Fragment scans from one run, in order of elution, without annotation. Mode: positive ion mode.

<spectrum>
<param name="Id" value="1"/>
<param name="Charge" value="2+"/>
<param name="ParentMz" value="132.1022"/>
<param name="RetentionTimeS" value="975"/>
<peak_mz>58.9306 67.9952 68.0222 69.0709 70.0659 70.8583 70.8757 70.8802 70.8871 73.8592 73.9064 77.1510 77.1553 77.1754 77.1813 77.2606 80.6381 84.3475 84.3541 84.3741 86.0971 86.3558 97.1405 113.0832 114.0918 132.1020 154.1127 154.1279</peak_mz>
<rel>3 3 2 5 3 3 2 3 3 3 3 3 3 4 3 3 2 2 2 3 100 3 3 3 10 32 3 3</rel>
</spectrum>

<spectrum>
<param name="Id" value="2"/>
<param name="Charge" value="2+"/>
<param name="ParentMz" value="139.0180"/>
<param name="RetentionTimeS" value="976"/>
<peak_mz>54.1216 56.9657 58.9316 61.1706 62.9290 64.4086 64.7551 67.8683 70.9215 73.8847 77.9334 77.9380 81.0455 86.3548 88.1025 103.1168 103.7355 116.9648 119.4125 121.7753 122.0717 132.1714 154.1654</peak_mz>
<rel>12 100 12 10 8 12 9 11 11 10 11 12 13 18 10 11 10 9 10 11 49 10 14</rel>
</spectrum>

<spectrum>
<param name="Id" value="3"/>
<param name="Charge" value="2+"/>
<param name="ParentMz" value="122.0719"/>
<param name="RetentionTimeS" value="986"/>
<peak_mz>54.0347 55.5122 56.0504 58.0660 58.9336 60.0454 61.0294 68.0503 69.0343 73.7718 73.7797 77.0111 77.1362 77.2379 77.9372 80.0507 80.5246 80.5497 81.0455 84.1781 86.0608 87.0445 88.3970 92.3783 92.4676 104.0711 107.8736 122.0718</peak_mz>
<rel>3 3 4 19 3 5 13 37 45 3 3 3 4 3 4 4 3 3 61 3 56 18 4 3 3 100 3 87</rel>
</spectrum>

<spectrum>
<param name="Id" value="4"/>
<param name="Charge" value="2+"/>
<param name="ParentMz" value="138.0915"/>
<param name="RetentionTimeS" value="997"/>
<peak_mz>54.1222 70.6903 77.0608 77.0739 77.0812 77.0865 77.0923 77.1198 77.1278 77.8642 80.5156 80.5934 84.2513 84.2576 84.2779 84.2900 84.3037 86.3562 91.0547 92.5956 93.0702 96.2180 107.8708 119.1765 119.2069 121.0650 132.1387 159.0569</peak_mz>
<rel>7 6 6 6 5 9 6 8 8 5 6 6 8 6 6 6 6 6 7 8 7 9 8 8 6 100 9 5</rel>
</spectrum>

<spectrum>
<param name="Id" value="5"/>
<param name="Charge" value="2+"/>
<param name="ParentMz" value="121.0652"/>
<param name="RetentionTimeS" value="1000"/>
<peak_mz>53.0395 58.6313 58.9322 64.4109 67.2707 70.6902 72.9633 73.0721 73.0813 73.0854 73.1192 73.1893 74.7599 76.2933 77.0393 83.3431 83.3974 86.3582 87.3222 91.0548 91.5731 93.0705 95.0498 96.2188 103.0547 105.0452 107.8694 121.0651</peak_mz>
<rel>5 1 1 1 1 1 1 1 1 1 1 1 1 1 5 1 1 2 1 24 1 34 17 1 31 12 1 100</rel>
</spectrum>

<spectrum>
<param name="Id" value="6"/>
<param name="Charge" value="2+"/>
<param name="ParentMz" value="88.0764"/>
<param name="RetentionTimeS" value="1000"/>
<peak_mz>58.9335 64.4123 64.7987 64.8052 68.0503 70.0660 70.2709 70.3152 70.3591 70.4143 70.6926 73.3214 73.3355 73.4453 73.4594 73.4648 77.9377 83.6456 83.6727 83.7992 83.8551 86.3579 88.0764 96.2185 101.2521 107.8788</peak_mz>
<rel>1 2 2 1 2 84 1 2 1 2 1 1 1 1 1 1 1 1 1 1 1 1 100 1 1 1</rel>
</spectrum>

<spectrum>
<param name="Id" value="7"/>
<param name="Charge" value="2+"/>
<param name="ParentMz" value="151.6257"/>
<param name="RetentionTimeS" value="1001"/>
<peak_mz>58.0660 59.0738 60.0816 70.7437 70.8378 72.0815 73.7618 73.8648 74.0607 77.0286 77.1072 77.1129 77.1354 80.4896 80.5552 80.5802 84.0815 84.1843 84.2803 88.2479 92.4262 96.2182 97.0656 107.2825 114.1280 128.6230 151.6257 154.1591</peak_mz>
<rel>31 24 3 1 1 1 1 1 3 1 1 1 1 1 1 1 5 1 1 1 1 1 1 1 5 9 100 1</rel>
</spectrum>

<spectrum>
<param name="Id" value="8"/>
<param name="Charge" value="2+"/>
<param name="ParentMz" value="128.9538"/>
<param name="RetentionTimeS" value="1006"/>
<peak_mz>62.9826 64.4106 73.1669 73.3313 76.4021 76.4066 76.4127 76.5052 77.9355 79.8407 83.4327 83.4536 83.5114 83.5704 83.6482 83.6896 84.0812 86.3573 87.5392 87.5463 91.6496 101.2354 106.2581 106.3362 111.0916 121.7785 128.9537 132.3451</peak_mz>
<rel>22 2 2 2 2 3 2 3 2 3 3 2 2 2 3 2 5 3 2 2 2 2 2 2 3 2 100 2</rel>
</spectrum>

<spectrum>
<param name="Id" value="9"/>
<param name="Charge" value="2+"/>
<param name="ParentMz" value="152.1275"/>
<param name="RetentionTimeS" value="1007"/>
<peak_mz>58.0660 59.0500 59.0694 59.0738 60.0771 60.0816 70.4827 73.0654 73.5146 74.0607 76.7038 76.7091 76.7466 83.8179 83.8351 84.0815 89.0604 92.0483 96.5311 99.8594 114.1277 115.1314 121.7803 129.1246 134.0601 135.1021 152.1274 181.4144</peak_mz>
<rel>25 5 5 21 5 1 1 3 1 1 1 1 1 1 1 3 1 1 1 1 3 2 1 8 6 1 100 1</rel>
</spectrum>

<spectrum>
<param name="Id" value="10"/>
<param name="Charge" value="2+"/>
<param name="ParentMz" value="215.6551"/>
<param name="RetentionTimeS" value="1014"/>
<peak_mz>56.0505 58.0660 59.0738 60.0817 73.2211 76.4368 84.0450 84.0815 86.3616 107.8727 110.0604 130.0866 143.1553 177.6053 189.1599 207.1420 215.6550 260.1595</peak_mz>
<rel>1 7 2 4 1 1 3 8 1 1 1 2 1 2 2 1 100 2</rel>
</spectrum>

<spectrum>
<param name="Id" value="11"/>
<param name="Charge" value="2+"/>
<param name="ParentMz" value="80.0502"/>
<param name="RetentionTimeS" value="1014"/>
<peak_mz>53.0395 80.0502</peak_mz>
<rel>2 100</rel>
</spectrum>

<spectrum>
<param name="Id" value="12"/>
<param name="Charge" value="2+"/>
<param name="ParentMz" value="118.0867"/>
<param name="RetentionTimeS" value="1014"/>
<peak_mz>55.0551 56.0505 70.2292 70.2567 70.2963 70.3275 70.4242 71.0499 72.0816 76.4945 76.5169 76.5249 76.5672 76.6471 76.6596 77.9370 80.1062 83.0499 83.6843 83.7520 83.7902 87.6211 87.7099 96.3756 100.0763 101.0604 118.0862 131.3736</peak_mz>
<rel>26 8 2 2 2 2 2 3 100 3 3 2 2 2 3 3 3 3 3 2 2 3 2 3 15 23 20 3</rel>
</spectrum>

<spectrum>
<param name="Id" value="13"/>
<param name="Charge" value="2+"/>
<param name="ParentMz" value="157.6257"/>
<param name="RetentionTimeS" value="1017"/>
<peak_mz>58.0660 59.0737 60.0815 62.5601 67.7693 67.7928 70.6228 73.6565 73.6609 76.8946 76.8992 76.9038 76.9606 80.3559 84.0403 84.0457 84.0510 84.0578 84.0815 84.1083 88.0013 92.2429 96.2238 107.8762 121.7811 134.6228 157.6257 276.9063</peak_mz>
<rel>8 1 1 1 1 1 1 1 1 1 2 1 1 1 1 1 1 1 10 1 1 1 1 1 1 11 100 1</rel>
</spectrum>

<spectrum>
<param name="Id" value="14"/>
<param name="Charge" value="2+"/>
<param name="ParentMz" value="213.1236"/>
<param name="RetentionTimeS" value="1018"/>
<peak_mz>54.1214 64.4107 73.3530 76.4981 76.5803 76.6230 79.9902 80.0501 82.0659 83.6378 83.6658 83.6796 83.6992 86.3558 88.0759 96.2185 107.8727 108.0688 109.0759 118.3652 122.0840 123.0920 137.0710 147.0910 153.1023 192.6022 198.1001 213.1230</peak_mz>
<rel>1 1 1 1 1 1 1 1 2 1 1 1 1 1 1 1 1 11 1 1 3 45 1 1 1 1 1 100</rel>
</spectrum>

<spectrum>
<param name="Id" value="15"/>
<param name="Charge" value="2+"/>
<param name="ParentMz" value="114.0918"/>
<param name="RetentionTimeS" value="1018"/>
<peak_mz>54.1242 55.0189 55.0551 60.5764 64.4113 66.8509 68.0500 69.0707 72.9347 76.0414 79.0551 79.4133 83.0859 83.1396 83.2175 83.2809 83.3261 86.0607 87.0234 87.2738 91.2429 91.3987 95.7091 96.0813 106.0859 107.8735 114.0918 131.9443</peak_mz>
<rel>1 1 1 1 1 1 1 4 1 1 8 1 1 1 1 1 1 1 1 1 1 1 1 5 1 1 100 1</rel>
</spectrum>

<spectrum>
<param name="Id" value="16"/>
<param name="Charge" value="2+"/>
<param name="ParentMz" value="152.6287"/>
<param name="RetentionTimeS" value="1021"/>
<peak_mz>58.0660 59.0694 59.0738 60.0772 60.0815 61.0851 64.4131 73.4624 74.0609 75.0643 76.6309 76.6829 76.7233 77.9403 80.1030 83.7052 83.8156 84.0814 85.0847 91.8653 91.9926 114.1284 115.1313 128.6232 129.6260 152.6285</peak_mz>
<rel>23 7 19 6 2 1 1 1 2 1 1 1 1 1 1 1 1 2 1 1 1 3 1 1 5 100</rel>
</spectrum>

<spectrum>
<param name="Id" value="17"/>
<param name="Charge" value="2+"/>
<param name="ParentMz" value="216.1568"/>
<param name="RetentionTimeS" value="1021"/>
<peak_mz>58.0660 58.9354 59.0736 60.0816 70.5218 73.5271 73.5531 76.6722 76.7198 76.7560 76.7692 76.7844 76.8075 76.8120 76.8236 76.8917 76.9009 80.2707 83.9649 84.0816 96.2265 107.8792 121.7845 131.7441 153.6676 159.0607 178.1057 216.1566</peak_mz>
<rel>6 1 1 4 1 1 1 1 1 1 1 2 1 1 1 1 1 2 1 6 1 2 1 1 1 1 1 100</rel>
</spectrum>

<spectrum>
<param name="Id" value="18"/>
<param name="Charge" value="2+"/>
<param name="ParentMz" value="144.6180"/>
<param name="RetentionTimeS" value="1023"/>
<peak_mz>58.0660 59.0738 60.0816 62.9299 64.4168 70.9471 70.9692 73.9955 77.2742 77.2789 77.3280 80.7443 80.7711 80.7772 80.8016 84.0815 84.4247 84.4529 84.4588 84.4642 84.4940 84.5132 88.5239 121.6153 121.7859 121.9666 144.6179 154.3142</peak_mz>
<rel>22 9 4 3 1 1 1 1 1 1 1 1 1 1 1 3 1 1 1 1 1 1 1 34 1 9 100 1</rel>
</spectrum>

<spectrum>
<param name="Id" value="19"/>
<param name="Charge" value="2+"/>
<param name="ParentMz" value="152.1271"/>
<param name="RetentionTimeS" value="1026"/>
<peak_mz>58.0660 59.0694 59.0739 60.0772 60.0817 61.0851 72.0817 74.0609 75.0643 84.0814 85.0846 114.1281 115.1316 129.1248 152.1273 200.1840</peak_mz>
<rel>28 5 20 5 3 1 1 2 1 3 1 3 2 7 100 1</rel>
</spectrum>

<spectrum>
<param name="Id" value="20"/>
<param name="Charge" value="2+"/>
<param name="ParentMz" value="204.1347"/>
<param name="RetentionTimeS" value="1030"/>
<peak_mz>70.0659 70.9783 74.0001 74.0307 74.0692 77.2716 77.2844 77.3186 80.7435 80.7572 80.7786 80.8015 84.4697 84.5092 84.5164 88.4441 92.7057 102.2079 102.2151 112.0873 204.1345</peak_mz>
<rel>100 1 1 1 1 1 3 1 1 2 1 2 2 1 1 2 1 1 1 53 7</rel>
</spectrum>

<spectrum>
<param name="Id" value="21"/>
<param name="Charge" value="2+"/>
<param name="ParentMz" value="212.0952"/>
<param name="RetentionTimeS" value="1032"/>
<peak_mz>58.0659 72.0816 88.0764 90.0917 123.0113 168.0691 212.0952</peak_mz>
<rel>5 4 1 3 3 1 100</rel>
</spectrum>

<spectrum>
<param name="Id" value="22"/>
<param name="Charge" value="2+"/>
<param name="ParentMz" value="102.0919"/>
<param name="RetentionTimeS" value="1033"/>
<peak_mz>56.0504 58.0658 64.4167 69.8181 69.8594 70.2750 72.8172 72.9482 72.9898 76.0132 76.0178 76.0366 76.1530 76.1970 77.9483 79.5254 79.5987 79.6265 83.0762 83.2868 84.0815 91.3221 95.7002 96.2317 102.0919</peak_mz>
<rel>17 2 1 1 1 1 1 1 1 1 1 2 1 2 1 2 1 1 2 2 100 2 1 2 78</rel>
</spectrum>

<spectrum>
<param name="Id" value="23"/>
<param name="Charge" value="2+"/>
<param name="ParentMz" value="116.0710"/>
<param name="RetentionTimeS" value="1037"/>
<peak_mz>70.0660 76.3065 98.0971 116.0710</peak_mz>
<rel>100 1 3 32</rel>
</spectrum>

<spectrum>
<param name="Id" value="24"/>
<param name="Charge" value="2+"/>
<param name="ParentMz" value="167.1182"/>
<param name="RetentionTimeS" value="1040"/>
<peak_mz>68.0221 70.8800 70.8842 70.8887 72.0816 73.9313 73.9360 73.9474 77.1000 77.1836 77.2261 77.2364 77.3321 80.6380 80.6501 84.3558 84.3617 86.3650 88.3285 92.5828 92.7513 96.0453 112.6910 121.7900 167.1188</peak_mz>
<rel>1 1 1 1 100 1 2 1 1 3 1 1 1 1 1 1 1 1 1 1 1 2 1 1 1</rel>
</spectrum>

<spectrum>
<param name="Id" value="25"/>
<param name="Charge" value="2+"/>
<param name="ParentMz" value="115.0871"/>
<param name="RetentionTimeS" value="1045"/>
<peak_mz>70.0660 77.9454 80.0587 96.2291 97.0767 115.0870</peak_mz>
<rel>100 1 1 1 7 26</rel>
</spectrum>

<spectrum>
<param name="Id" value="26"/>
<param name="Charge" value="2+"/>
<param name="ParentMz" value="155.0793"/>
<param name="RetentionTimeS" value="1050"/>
<peak_mz>54.1272 68.0220 70.8425 70.8643 70.8824 73.8748 73.8847 73.8892 73.9318 73.9614 77.1321 77.1458 77.1571 77.2141 77.9412 80.5423 80.5983 80.6519 80.6803 80.6855 84.3037 84.3612 86.3651 88.2706 114.0916 137.0686 138.0527 155.0793</peak_mz>
<rel>12 14 12 13 11 14 13 12 13 14 16 13 12 15 15 12 16 16 11 11 18 11 15 14 19 16 87 100</rel>
</spectrum>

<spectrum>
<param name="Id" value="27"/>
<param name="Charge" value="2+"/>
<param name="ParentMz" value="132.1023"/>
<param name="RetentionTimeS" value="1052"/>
<peak_mz>69.0708 70.8107 70.8357 73.8537 73.8760 73.8983 73.9028 73.9214 74.2849 77.0971 77.1256 77.1494 77.1745 77.1995 77.2522 80.5595 80.6095 80.6682 80.7249 84.3193 86.0971 88.2847 96.0816 107.4545 107.8753 121.7823 132.1024 154.2007</peak_mz>
<rel>9 3 3 3 3 4 4 4 3 4 3 4 3 3 4 3 3 3 3 4 100 4 3 3 3 3 13 3</rel>
</spectrum>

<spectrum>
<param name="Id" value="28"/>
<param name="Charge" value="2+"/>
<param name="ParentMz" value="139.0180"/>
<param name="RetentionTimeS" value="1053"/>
<peak_mz>56.9657 70.7865 70.8365 70.9110 73.0204 77.2149 77.2703 77.3116 77.9437 80.6205 80.7435 84.3249 84.4559 86.3640 107.8786 111.0547 154.1971 155.5637 159.0624</peak_mz>
<rel>100 8 7 8 6 9 10 8 9 7 9 9 7 11 10 7 8 6 8</rel>
</spectrum>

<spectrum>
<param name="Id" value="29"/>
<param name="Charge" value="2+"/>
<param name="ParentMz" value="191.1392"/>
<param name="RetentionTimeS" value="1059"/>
<peak_mz>58.9386 67.0550 68.2924 70.8132 70.8689 73.9754 77.1056 77.1356 77.2740 84.0815 84.2365 84.2644 87.3108 88.1235 88.2345 88.2578 91.2521 106.5588 113.0016 113.0104 128.1074 130.0865 144.4456 146.1180 154.1773 154.1927 184.2872 191.1391</peak_mz>
<rel>2 2 2 3 2 2 3 3 2 100 2 2 2 2 2 2 2 2 2 2 2 65 2 3 2 2 2 76</rel>
</spectrum>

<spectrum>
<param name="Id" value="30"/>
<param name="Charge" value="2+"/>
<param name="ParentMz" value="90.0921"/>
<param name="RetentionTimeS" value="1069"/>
<peak_mz>55.0552 65.1744 67.8224 67.8395 67.8625 70.6609 70.6959 70.7204 70.7806 70.7856 72.0816 73.0656 73.7172 73.7365 73.7570 73.7717 76.9381 76.9568 76.9726 76.9777 77.0149 77.9386 90.0919 101.7559 107.8724</peak_mz>
<rel>100 5 4 6 5 5 6 5 5 4 55 28 4 5 5 4 6 5 5 5 5 6 71 4 8</rel>
</spectrum>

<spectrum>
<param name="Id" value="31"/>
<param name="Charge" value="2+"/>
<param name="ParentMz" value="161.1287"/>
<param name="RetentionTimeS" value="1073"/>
<peak_mz>70.0659 72.0816 84.0817 96.2246 121.7808 130.0864 144.1018 161.1281 169.4970</peak_mz>
<rel>100 1 6 1 1 85 11 12 1</rel>
</spectrum>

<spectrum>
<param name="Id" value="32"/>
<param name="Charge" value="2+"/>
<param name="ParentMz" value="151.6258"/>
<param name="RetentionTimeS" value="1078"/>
<peak_mz>58.0660 59.0738 60.0817 72.0817 74.0609 84.0814 100.0944 114.1279 121.7781 128.6229 151.6257 199.1814</peak_mz>
<rel>32 23 3 1 3 4 1 5 1 8 100 1</rel>
</spectrum>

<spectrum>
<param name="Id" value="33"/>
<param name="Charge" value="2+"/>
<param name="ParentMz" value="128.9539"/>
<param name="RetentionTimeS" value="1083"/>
<peak_mz>58.9361 62.9825 70.6886 70.6965 70.7356 70.8249 73.7283 73.7511 73.7673 73.7784 76.9638 76.9872 76.9925 77.0099 77.0174 77.0217 77.0528 80.4469 84.1187 84.1456 84.1800 84.2656 86.3624 88.1048 88.1414 101.8632 128.9538 132.0229</peak_mz>
<rel>3 19 2 4 3 2 2 2 4 3 2 3 2 3 3 4 3 4 2 3 3 3 3 3 3 3 100 2</rel>
</spectrum>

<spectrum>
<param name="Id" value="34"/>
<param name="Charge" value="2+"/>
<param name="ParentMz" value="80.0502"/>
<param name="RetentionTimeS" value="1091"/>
<peak_mz>53.0395 80.0502</peak_mz>
<rel>2 100</rel>
</spectrum>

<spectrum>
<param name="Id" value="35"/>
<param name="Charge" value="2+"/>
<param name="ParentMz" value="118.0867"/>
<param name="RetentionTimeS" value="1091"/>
<peak_mz>54.1285 55.0551 70.3648 70.4495 72.0816 73.4193 73.4332 76.6129 76.6189 76.6572 76.6623 76.7145 77.9431 80.0572 80.0626 80.1039 80.1599 83.7320 83.7384 86.3644 87.5507 96.2279 99.8094 100.0765 101.0603 107.8825 118.0868 131.5649</peak_mz>
<rel>2 17 2 2 100 3 3 3 2 3 2 2 2 4 3 2 2 3 3 3 2 3 2 7 19 3 9 2</rel>
</spectrum>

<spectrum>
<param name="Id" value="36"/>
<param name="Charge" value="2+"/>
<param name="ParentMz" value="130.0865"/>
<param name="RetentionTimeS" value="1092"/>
<peak_mz>70.0659 70.4410 70.4451 76.6858 76.6973 76.7018 76.8118 80.1449 80.2280 83.8260 83.8312 83.8717 84.0814 86.3637 106.7001 130.0864 131.9510</peak_mz>
<rel>100 3 2 2 3 3 2 3 2 2 2 1 10 2 2 48 2</rel>
</spectrum>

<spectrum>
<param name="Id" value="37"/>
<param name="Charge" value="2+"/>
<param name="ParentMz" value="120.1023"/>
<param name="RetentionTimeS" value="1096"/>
<peak_mz>56.0504 67.0552 70.1942 73.1595 73.2145 74.0609 76.2881 76.3749 76.4063 76.4804 77.9470 79.7413 79.8650 79.8903 83.5382 83.5651 84.0815 85.0655 86.3681 87.3987 87.5103 91.6103 91.6877 102.0919 107.6217 107.8862 118.0867 120.1022</peak_mz>
<rel>9 13 7 7 8 26 7 7 7 7 9 9 12 8 11 8 14 100 7 7 8 7 8 15 7 9 7 39</rel>
</spectrum>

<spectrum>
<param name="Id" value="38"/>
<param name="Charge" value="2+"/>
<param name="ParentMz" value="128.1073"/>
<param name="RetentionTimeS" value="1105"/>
<peak_mz>60.4216 67.0551 73.0752 73.1039 73.1858 73.1907 76.2658 76.3313 76.4476 77.9348 79.6689 79.7438 82.0658 83.3440 83.3509 83.3625 83.4043 83.4314 83.4719 86.3561 87.2947 87.4449 93.0705 96.2186 107.8740 110.0969 111.9389 128.1073</peak_mz>
<rel>1 1 1 1 1 1 1 1 1 1 1 1 23 1 1 1 1 1 1 1 1 1 4 1 1 21 1 100</rel>
</spectrum>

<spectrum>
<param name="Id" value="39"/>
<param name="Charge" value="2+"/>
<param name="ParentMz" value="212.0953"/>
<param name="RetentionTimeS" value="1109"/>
<peak_mz>58.0660 72.0815 88.0764 90.0919 123.0112 168.0692 212.0952</peak_mz>
<rel>5 4 1 3 3 1 100</rel>
</spectrum>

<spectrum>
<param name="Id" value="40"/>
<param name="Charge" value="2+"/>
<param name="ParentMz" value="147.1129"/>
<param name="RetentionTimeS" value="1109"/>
<peak_mz>54.1199 60.1480 62.6495 64.8449 68.6505 70.0659 70.6876 73.4058 80.0484 83.7269 83.7604 85.8398 87.6284 91.9174 96.2143 99.7765 111.2039 117.8156 121.7683 130.0864 147.1130 153.4031 153.4164 153.4319</peak_mz>
<rel>4 3 3 3 3 100 4 4 4 5 3 3 4 4 5 5 3 3 4 57 6 4 6 3</rel>
</spectrum>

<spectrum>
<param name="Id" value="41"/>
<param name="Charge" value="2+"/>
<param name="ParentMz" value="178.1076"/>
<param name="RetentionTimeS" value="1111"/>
<peak_mz>58.9351 67.0550 73.4154 76.5922 77.9439 79.0549 80.0502 81.0342 83.0501 83.6851 83.7071 83.7126 83.7347 95.0499 96.2270 97.0654 107.0498 107.8775 121.7882 125.0599 142.0858 143.0706 153.4289 153.4432 160.0969 161.0810 178.1080 181.2837</peak_mz>
<rel>4 4 3 3 3 43 5 18 5 3 3 3 3 14 3 16 3 3 3 39 9 42 3 3 19 11 100 3</rel>
</spectrum>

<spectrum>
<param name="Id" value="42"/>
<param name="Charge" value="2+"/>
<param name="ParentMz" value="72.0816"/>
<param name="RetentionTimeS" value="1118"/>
<peak_mz>55.0550 70.5743 72.0816 76.8438</peak_mz>
<rel>3 1 100 1</rel>
</spectrum>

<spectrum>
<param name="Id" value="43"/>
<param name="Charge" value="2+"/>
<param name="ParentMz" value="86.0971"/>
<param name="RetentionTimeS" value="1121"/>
<peak_mz>54.1238 65.1488 67.6300 67.8381 69.0707 70.5071 70.5281 70.6971 73.5567 73.5611 73.7363 73.9006 80.3126 84.0063 86.0971 88.0715</peak_mz>
<rel>1 1 1 1 5 1 1 1 1 1 1 1 1 1 100 1</rel>
</spectrum>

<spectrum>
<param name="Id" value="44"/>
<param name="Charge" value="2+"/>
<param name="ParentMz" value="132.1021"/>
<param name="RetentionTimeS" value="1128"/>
<peak_mz>50.6456 69.0705 70.6846 73.6934 73.7026 73.7242 73.7862 73.8055 76.9582 76.9633 80.4297 80.4867 80.4918 81.1279 84.0909 84.1113 84.1172 84.2104 86.0971 88.0682 92.3181 96.2177 102.6852 107.8744 121.7763 132.1016 138.5596 154.0364</peak_mz>
<rel>3 5 3 4 4 5 4 5 4 5 3 4 5 3 3 4 3 5 100 3 4 4 3 3 3 12 3 5</rel>
</spectrum>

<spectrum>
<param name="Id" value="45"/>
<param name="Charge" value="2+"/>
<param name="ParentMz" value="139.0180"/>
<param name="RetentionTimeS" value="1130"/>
<peak_mz>56.9656 70.6928 70.7125 70.7249 70.7323 73.7533 73.7747 73.9084 76.9834 76.9894 76.9944 77.0173 77.0669 77.0718 77.9100 77.9342 80.4425 80.4483 80.4788 84.1789 84.2417 88.1404 96.2173 101.8529 132.0567 144.4369 154.0308 159.0448</peak_mz>
<rel>100 8 7 8 11 8 16 7 11 10 9 17 10 12 8 8 11 10 16 11 9 10 10 10 9 7 10 8</rel>
</spectrum>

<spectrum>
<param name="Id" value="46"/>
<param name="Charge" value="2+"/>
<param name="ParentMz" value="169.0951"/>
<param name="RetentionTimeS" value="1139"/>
<peak_mz>62.7616 70.4968 70.6915 70.8724 70.8962 73.8191 73.9193 77.1497 77.1716 77.1991 77.9352 80.4972 80.5831 80.6204 87.5929 88.3502 92.5500 96.2171 99.9035 101.8730 107.3740 121.7770 134.0604 152.0707 154.0847 154.1132 169.0957 182.0790</peak_mz>
<rel>2 2 3 3 2 3 3 2 2 3 3 2 3 2 2 2 3 4 2 3 2 2 37 100 2 2 73 2</rel>
</spectrum>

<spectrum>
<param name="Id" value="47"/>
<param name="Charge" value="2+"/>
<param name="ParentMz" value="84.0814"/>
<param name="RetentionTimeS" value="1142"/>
<peak_mz>54.1209 55.0551 56.0504 67.0550 67.6072 67.7005 69.0579 70.4418 70.5063 70.5103 70.5502 70.6226 73.5138 73.5410 73.5645 73.6198 76.7721 77.9196 80.2205 84.0815 92.2584</peak_mz>
<rel>1 1 16 2 1 1 1 1 1 1 1 1 1 1 1 1 1 1 1 100 1</rel>
</spectrum>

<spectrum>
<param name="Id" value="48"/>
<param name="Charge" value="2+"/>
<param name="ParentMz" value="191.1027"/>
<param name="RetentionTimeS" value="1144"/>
<peak_mz>56.0505 67.0552 70.6931 76.4855 80.1127 83.5963 84.0815 107.8778 113.5652 128.0713 129.1027 130.0865 132.4153 147.1129 160.0761 163.5451 182.0291 191.1019 196.7820 210.3898</peak_mz>
<rel>5 2 1 1 1 1 100 1 1 1 5 68 1 24 2 1 1 9 1 1</rel>
</spectrum>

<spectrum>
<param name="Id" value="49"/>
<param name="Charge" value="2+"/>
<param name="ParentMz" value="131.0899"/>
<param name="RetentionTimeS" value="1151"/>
<peak_mz>56.0504 71.0693 76.5594 76.6673 76.8732 77.9398 80.0558 83.8780 84.0815 85.0847 87.6132 91.9039 96.2215 107.8775 131.0901</peak_mz>
<rel>1 2 1 1 1 1 1 1 26 100 1 1 1 1 55</rel>
</spectrum>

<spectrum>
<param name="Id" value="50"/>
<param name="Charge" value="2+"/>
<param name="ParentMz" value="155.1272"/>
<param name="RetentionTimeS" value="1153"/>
<peak_mz>58.9361 60.0574 72.0719 73.0944 76.3157 77.9436 79.7361 79.7480 83.3931 83.3992 83.4048 83.4173 87.3269 90.0952 96.2249 107.8810 121.7822 137.1036 155.1273</peak_mz>
<rel>1 6 1 1 1 1 1 1 1 1 1 1 1 100 1 1 1 55 11</rel>
</spectrum>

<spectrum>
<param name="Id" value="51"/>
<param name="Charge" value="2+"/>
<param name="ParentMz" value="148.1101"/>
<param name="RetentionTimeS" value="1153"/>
<peak_mz>56.0504 57.0538 68.0584 84.0815 85.0848 130.0864 130.1056 131.0900</peak_mz>
<rel>3 2 2 29 100 5 1 58</rel>
</spectrum>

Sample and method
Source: Homo sapiens
Acquired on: Thermo Q Exactive HF hybrid Orbitrap
Preparation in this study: Stool polar metabolite extraction at 10 mg/mL; HILIC (SeQuant ZIC-pHILIC) LC-MS/MS on Thermo Q Exactive HF with data-dependent acquisition.
This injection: clinical group: not peanut allergic (tolerant); material: feces; allergic infant: Tolerant 8 yrs; chromatography: HILIC; SeQuant ZIC-pHILIC (150 x 2.1 mm,5um)
Dataset: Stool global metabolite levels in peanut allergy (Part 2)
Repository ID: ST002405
